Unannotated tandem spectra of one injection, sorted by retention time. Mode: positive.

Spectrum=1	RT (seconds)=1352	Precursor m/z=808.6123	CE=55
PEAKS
m/z = 70.0259 | ab = 77
m/z = 91.9872 | ab = 97
m/z = 93.0206 | ab = 78
m/z = 349.0451 | ab = 100
m/z = 377.2838 | ab = 89
m/z = 771.1406 | ab = 100

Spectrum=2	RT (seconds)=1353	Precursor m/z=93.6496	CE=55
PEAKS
m/z = 55.9242 | ab = 92
m/z = 62.8576 | ab = 100
m/z = 63.9833 | ab = 91
m/z = 77.4894 | ab = 99

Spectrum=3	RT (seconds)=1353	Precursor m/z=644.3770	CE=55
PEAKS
m/z = 50.7746 | ab = 83
m/z = 74.4739 | ab = 84
m/z = 88.1504 | ab = 96
m/z = 92.1394 | ab = 90
m/z = 160.7552 | ab = 100
m/z = 162.6728 | ab = 91
m/z = 179.8163 | ab = 90

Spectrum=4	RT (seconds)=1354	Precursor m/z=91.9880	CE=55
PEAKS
m/z = 61.4302 | ab = 98
m/z = 63.2609 | ab = 80
m/z = 70.1653 | ab = 94
m/z = 70.1941 | ab = 81
m/z = 73.6886 | ab = 100
m/z = 85.9350 | ab = 85

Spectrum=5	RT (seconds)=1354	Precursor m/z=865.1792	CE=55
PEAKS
m/z = 86.9101 | ab = 88
m/z = 113.0991 | ab = 92
m/z = 287.0605 | ab = 96
m/z = 511.1801 | ab = 100

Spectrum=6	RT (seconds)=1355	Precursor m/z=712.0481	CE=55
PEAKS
m/z = 175.1570 | ab = 72
m/z = 328.9578 | ab = 83
m/z = 484.8585 | ab = 100
m/z = 526.4334 | ab = 79

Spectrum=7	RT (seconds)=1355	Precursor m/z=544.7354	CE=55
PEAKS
m/z = 52.8685 | ab = 67
m/z = 59.2872 | ab = 65
m/z = 67.7062 | ab = 74
m/z = 318.1118 | ab = 96
m/z = 387.0836 | ab = 75
m/z = 426.0617 | ab = 100

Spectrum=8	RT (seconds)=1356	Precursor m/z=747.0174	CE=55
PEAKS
m/z = 58.6796 | ab = 87
m/z = 70.9770 | ab = 75
m/z = 78.7845 | ab = 94
m/z = 88.3845 | ab = 86
m/z = 101.8179 | ab = 89
m/z = 116.5605 | ab = 91
m/z = 157.5569 | ab = 100
m/z = 160.2102 | ab = 81
m/z = 193.7110 | ab = 88

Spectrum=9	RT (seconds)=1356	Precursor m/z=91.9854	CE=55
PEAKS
m/z = 81.8198 | ab = 100

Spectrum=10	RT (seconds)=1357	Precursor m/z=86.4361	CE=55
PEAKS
m/z = 52.2091 | ab = 73
m/z = 61.3292 | ab = 88
m/z = 63.8134 | ab = 85
m/z = 68.3770 | ab = 89
m/z = 82.0760 | ab = 100

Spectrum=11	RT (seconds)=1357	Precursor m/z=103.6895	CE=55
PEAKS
m/z = 70.4793 | ab = 83
m/z = 71.1123 | ab = 92
m/z = 85.8060 | ab = 100
m/z = 91.8399 | ab = 85
m/z = 94.4538 | ab = 82

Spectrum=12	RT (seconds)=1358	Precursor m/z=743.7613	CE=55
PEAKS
m/z = 153.9383 | ab = 95
m/z = 206.1744 | ab = 93
m/z = 422.0211 | ab = 85
m/z = 481.0512 | ab = 100
m/z = 724.7216 | ab = 94
m/z = 741.4969 | ab = 95

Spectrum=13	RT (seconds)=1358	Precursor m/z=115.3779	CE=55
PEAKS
m/z = 54.4525 | ab = 100

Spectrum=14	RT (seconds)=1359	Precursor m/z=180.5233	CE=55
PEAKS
m/z = 50.8943 | ab = 80
m/z = 53.0872 | ab = 76
m/z = 58.2844 | ab = 77
m/z = 76.6330 | ab = 100
m/z = 81.9653 | ab = 76
m/z = 98.0062 | ab = 96
m/z = 119.4273 | ab = 95

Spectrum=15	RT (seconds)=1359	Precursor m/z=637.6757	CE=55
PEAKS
m/z = 85.9459 | ab = 98
m/z = 153.0488 | ab = 85
m/z = 201.0440 | ab = 88
m/z = 578.4965 | ab = 100

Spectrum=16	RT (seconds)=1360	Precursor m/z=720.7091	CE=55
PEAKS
m/z = 59.6527 | ab = 81
m/z = 118.1890 | ab = 100
m/z = 154.3624 | ab = 79
m/z = 618.6970 | ab = 85
m/z = 642.7588 | ab = 87

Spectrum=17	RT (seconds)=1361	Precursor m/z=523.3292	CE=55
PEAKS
m/z = 57.7859 | ab = 86
m/z = 58.8095 | ab = 94
m/z = 74.2466 | ab = 75
m/z = 84.0504 | ab = 78
m/z = 88.8596 | ab = 81
m/z = 105.9907 | ab = 79
m/z = 108.4040 | ab = 88
m/z = 140.6332 | ab = 93
m/z = 205.4441 | ab = 84
m/z = 223.6410 | ab = 81
m/z = 370.4784 | ab = 100

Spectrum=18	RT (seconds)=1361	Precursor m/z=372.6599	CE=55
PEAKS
m/z = 56.4846 | ab = 82
m/z = 57.4506 | ab = 81
m/z = 58.8490 | ab = 79
m/z = 60.2192 | ab = 85
m/z = 83.2865 | ab = 100
m/z = 83.7368 | ab = 78
m/z = 84.9513 | ab = 82
m/z = 100.5378 | ab = 90
m/z = 108.3359 | ab = 85
m/z = 125.8938 | ab = 85

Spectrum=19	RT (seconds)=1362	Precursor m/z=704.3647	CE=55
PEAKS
m/z = 69.8723 | ab = 81
m/z = 106.5715 | ab = 80
m/z = 118.9347 | ab = 77
m/z = 213.3336 | ab = 82
m/z = 663.5845 | ab = 100

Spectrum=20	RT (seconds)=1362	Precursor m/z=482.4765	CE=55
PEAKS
m/z = 61.0201 | ab = 97
m/z = 70.9203 | ab = 81
m/z = 96.0060 | ab = 98
m/z = 294.2790 | ab = 83
m/z = 384.1328 | ab = 100

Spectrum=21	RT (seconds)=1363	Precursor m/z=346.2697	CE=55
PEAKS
m/z = 51.0967 | ab = 98
m/z = 53.6314 | ab = 93
m/z = 58.3254 | ab = 100
m/z = 59.2353 | ab = 91
m/z = 64.5560 | ab = 89
m/z = 71.4943 | ab = 99
m/z = 71.6711 | ab = 92

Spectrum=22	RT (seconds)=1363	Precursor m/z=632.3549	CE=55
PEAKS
m/z = 53.0388 | ab = 69
m/z = 81.0775 | ab = 85
m/z = 149.1685 | ab = 100
m/z = 182.2327 | ab = 76
m/z = 265.8203 | ab = 92
m/z = 373.1417 | ab = 77

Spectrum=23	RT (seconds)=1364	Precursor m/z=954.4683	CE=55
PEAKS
m/z = 69.8854 | ab = 65
m/z = 70.9026 | ab = 81
m/z = 107.8686 | ab = 80
m/z = 211.0415 | ab = 95
m/z = 428.4973 | ab = 100
m/z = 584.8475 | ab = 96

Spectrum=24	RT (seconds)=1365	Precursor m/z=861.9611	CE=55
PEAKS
m/z = 62.9368 | ab = 100
m/z = 87.0934 | ab = 84
m/z = 128.0360 | ab = 97
m/z = 256.0346 | ab = 94
m/z = 343.3802 | ab = 94
m/z = 596.5629 | ab = 97

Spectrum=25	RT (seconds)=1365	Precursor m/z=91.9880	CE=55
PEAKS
m/z = 53.4800 | ab = 83
m/z = 54.3396 | ab = 95
m/z = 68.5723 | ab = 100
m/z = 72.6865 | ab = 81
m/z = 77.2394 | ab = 88

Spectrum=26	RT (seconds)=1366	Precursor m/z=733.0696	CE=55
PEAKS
m/z = 109.8870 | ab = 100
m/z = 289.9324 | ab = 78
m/z = 369.9934 | ab = 82
m/z = 446.1855 | ab = 91

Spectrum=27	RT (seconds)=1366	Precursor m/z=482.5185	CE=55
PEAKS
m/z = 58.3523 | ab = 81
m/z = 61.6965 | ab = 75
m/z = 63.6304 | ab = 67
m/z = 66.1784 | ab = 92
m/z = 77.2808 | ab = 97
m/z = 90.2709 | ab = 89
m/z = 97.8452 | ab = 86
m/z = 102.3582 | ab = 100
m/z = 104.7453 | ab = 91
m/z = 106.5891 | ab = 91
m/z = 114.6608 | ab = 97
m/z = 161.1317 | ab = 93
m/z = 298.1971 | ab = 91

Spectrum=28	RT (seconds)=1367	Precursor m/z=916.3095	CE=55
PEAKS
m/z = 153.0230 | ab = 86
m/z = 418.6688 | ab = 75
m/z = 535.8868 | ab = 94
m/z = 598.8270 | ab = 77
m/z = 761.8933 | ab = 100

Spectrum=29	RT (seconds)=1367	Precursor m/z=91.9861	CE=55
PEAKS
m/z = 54.7582 | ab = 88
m/z = 56.8478 | ab = 79
m/z = 69.9360 | ab = 100
m/z = 75.6136 | ab = 83
m/z = 78.8600 | ab = 81

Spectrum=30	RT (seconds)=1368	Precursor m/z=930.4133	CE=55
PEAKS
m/z = 128.0114 | ab = 79
m/z = 295.0561 | ab = 82
m/z = 477.6693 | ab = 85
m/z = 799.7191 | ab = 100
m/z = 915.4905 | ab = 93

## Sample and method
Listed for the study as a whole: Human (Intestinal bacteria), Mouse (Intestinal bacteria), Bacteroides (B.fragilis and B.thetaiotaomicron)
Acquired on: Thermo Q-Exactive HF
Sample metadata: treatment: 13C-labelled inulin tracer; material: culture medium supernatant; time: 24 h; method: Fmoc-derivatization-LC-HRMS
Dataset: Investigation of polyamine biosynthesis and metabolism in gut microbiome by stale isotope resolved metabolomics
